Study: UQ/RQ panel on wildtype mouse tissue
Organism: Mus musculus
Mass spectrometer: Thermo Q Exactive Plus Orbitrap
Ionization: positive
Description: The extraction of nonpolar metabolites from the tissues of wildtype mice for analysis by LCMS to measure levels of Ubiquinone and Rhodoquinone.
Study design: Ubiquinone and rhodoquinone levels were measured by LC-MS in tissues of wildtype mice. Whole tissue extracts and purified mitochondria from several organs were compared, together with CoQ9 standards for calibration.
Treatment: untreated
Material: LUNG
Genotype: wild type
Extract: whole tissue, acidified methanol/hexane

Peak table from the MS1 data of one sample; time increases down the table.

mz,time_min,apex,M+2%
839.660,5.67,1.8e4,-
767.521,5.67,1.7e4,-
932.679,5.67,1.3e4,-
757.580,5.67,1.3e4,-
621.430,5.68,3.7e4,-
902.693,5.68,2.2e4,-
658.509,5.68,2.1e4,-
957.685,5.68,1.7e4,-
963.730,5.68,1.4e4,-
749.533,5.68,1.4e4,-
995.694,5.68,1.4e4,-
633.441,5.68,1.3e4,-
792.570,5.69,1.7e4,-
650.438,5.69,1.4e4,-
759.578,5.70,1.5e4,-
844.722,5.71,1.9e4,-
859.695,5.71,1.6e4,-
764.530,5.72,1.3e4,-
767.527,5.72,1.3e4,-
666.583,5.72,1.3e4,-
665.581,5.73,1.7e4,-
716.549,5.73,1.5e4,-
856.737,5.73,1.4e4,-
602.521,5.73,1.4e4,-
919.690,5.74,3.8e4,-
716.555,5.74,2.1e4,-
799.578,5.74,1.8e4,-
825.638,5.74,1.6e4,-
650.431,5.74,1.6e4,-
748.540,5.75,1.8e4,-
971.733,5.75,1.3e4,-
924.796,5.77,2.3e4,-
801.593,5.77,1.6e4,-
857.646,5.77,1.6e4,-
610.512,5.78,1.5e4,-
622.645,5.78,1.5e4,-
977.747,5.78,1.3e4,-
973.791,5.78,1.3e4,-
932.209,5.78,1.3e4,-
983.677,5.79,2.6e4,-
658.513,5.79,2.1e4,-
623.504,5.79,1.8e4,-
660.499,5.79,1.5e4,-
985.693,5.79,1.4e4,-
698.431,5.79,1.3e4,-
890.642,5.80,3.8e4,-
874.687,5.80,3.5e4,-
764.521,5.81,1.4e4,-
906.762,5.82,2.5e4,-
955.721,5.83,2.0e4,-
751.516,5.83,1.6e4,-
931.667,5.84,2.4e4,-
960.696,5.84,1.7e4,-
929.703,5.85,3.0e4,-
908.664,5.85,2.3e4,-
622.402,5.85,2.2e4,-
819.586,5.85,2.0e4,-
793.569,5.85,1.7e4,-
623.388,5.85,1.3e4,-
621.425,5.86,3.8e4,-
610.601,5.86,2.9e4,-
910.211,5.86,1.8e4,-
810.545,5.86,1.7e4,-
825.701,5.86,1.6e4,-
600.492,5.87,2.6e4,-
647.476,5.87,2.0e4,-
878.740,5.87,1.9e4,-
721.492,5.87,1.8e4,-
635.453,5.87,1.8e4,-
827.709,5.87,1.7e4,-
854.737,5.87,1.6e4,-
799.565,5.87,1.6e4,-
792.712,5.88,3.5e4,-
879.770,5.88,3.3e4,-
679.474,5.88,2.6e4,-
677.479,5.88,2.1e4,-
796.520,5.88,2.0e4,-
856.654,5.88,1.5e4,-
674.432,5.89,2.2e4,-
959.688,5.90,2.7e4,-
843.692,5.90,1.9e4,-
961.701,5.90,1.7e4,-
950.657,5.90,1.3e4,-
890.808,5.91,3.3e4,-
853.746,5.91,3.0e4,-
619.432,5.91,2.6e4,-
787.620,5.92,2.7e4,-
815.663,5.92,2.3e4,-
600.472,5.92,2.3e4,-
649.428,5.94,3.7e4,-
626.403,5.94,3.3e4,-
879.586,5.94,2.7e4,-
743.433,5.94,2.2e4,-
707.476,5.94,2.1e4,-
949.644,5.94,2.0e4,-
683.377,5.94,1.8e4,-
923.217,5.94,1.8e4,-
802.590,5.94,1.4e4,-
670.422,5.95,3.2e4,-
934.680,5.95,3.1e4,-
908.673,5.95,3.1e4,-
881.635,5.95,2.4e4,-
693.463,5.95,2.2e4,-
743.420,5.95,2.2e4,-
836.575,5.95,2.0e4,-
683.386,5.95,1.9e4,-
856.669,5.95,1.5e4,-
864.623,5.95,1.3e4,-
731.419,5.96,3.4e4,-
882.669,5.96,2.8e4,-
889.684,5.96,2.7e4,-
818.716,5.96,2.1e4,-
799.572,5.96,1.7e4,-
890.783,5.96,1.6e4,-
972.758,5.96,1.5e4,-
888.742,5.96,1.4e4,-
874.768,5.96,1.3e4,-
771.650,5.97,2.8e4,-
857.665,5.97,2.4e4,-
770.621,5.97,1.7e4,-
738.505,5.97,1.6e4,-
947.749,5.97,1.6e4,-
906.666,5.97,1.5e4,-
864.758,5.97,1.4e4,-
767.513,5.97,1.3e4,-
941.730,5.98,3.7e4,-
881.650,5.98,3.2e4,-
858.668,5.98,2.2e4,-
930.713,5.98,2.2e4,-
787.457,5.99,1.4e4,-
760.589,6.00,1.8e4,-
714.581,6.00,1.7e4,-
963.729,6.00,1.4e4,-
737.557,6.01,2.7e4,-
810.689,6.01,2.2e4,-
772.644,6.01,1.8e4,-
764.531,6.01,1.4e4,-
926.775,6.02,2.1e4,-
979.764,6.02,1.4e4,-
665.586,6.02,1.4e4,-
942.731,6.03,2.1e4,-
861.614,6.03,1.7e4,-
788.616,6.03,1.5e4,-
873.751,6.03,1.4e4,-
946.702,6.04,2.4e4,-
985.701,6.04,1.5e4,-
726.463,6.04,1.4e4,-
993.673,6.04,1.3e4,-
995.736,6.05,2.3e4,-
841.693,6.05,1.9e4,-
855.651,6.05,1.8e4,-
610.186,6.05,1.8e4,-
714.586,6.05,1.6e4,-
751.505,6.05,1.5e4,-
634.569,6.06,2.8e4,-
979.777,6.06,1.8e4,-
996.752,6.06,1.7e4,-
974.829,6.07,1.9e4,-
664.587,6.07,1.4e4,-
905.702,6.08,3.4e4,-
760.578,6.08,1.5e4,-
727.406,6.08,1.3e4,-
621.441,6.09,3.6e4,-
920.689,6.09,3.2e4,-
853.679,6.09,2.9e4,-
880.702,6.09,2.4e4,-
770.612,6.09,1.9e4,-
765.520,6.09,1.4e4,-
863.711,6.10,2.6e4,-
801.610,6.10,2.2e4,-
858.757,6.10,2.0e4,-
889.721,6.11,2.7e4,-
934.693,6.12,2.8e4,-
866.686,6.12,2.4e4,-
814.657,6.12,2.2e4,-
681.483,6.12,1.7e4,-
854.702,6.12,1.5e4,-
837.723,6.12,1.4e4,-
827.653,6.13,2.1e4,-
951.645,6.13,2.0e4,-
642.605,6.13,1.6e4,-
811.554,6.13,1.6e4,-
830.641,6.13,1.5e4,-
700.556,6.13,1.4e4,-
773.558,6.13,1.3e4,-
813.628,6.14,1.6e4,-
697.431,6.14,1.4e4,-
955.753,6.15,3.8e4,-
621.422,6.15,3.2e4,-
654.609,6.15,3.2e4,-
845.615,6.15,2.0e4,-
796.540,6.15,1.9e4,-
957.715,6.15,1.6e4,-
655.605,6.15,1.5e4,-
803.604,6.15,1.4e4,-
633.438,6.15,1.4e4,-
760.590,6.15,1.4e4,-
626.581,6.17,2.7e4,-
623.505,6.17,2.5e4,-
792.561,6.17,1.8e4,-
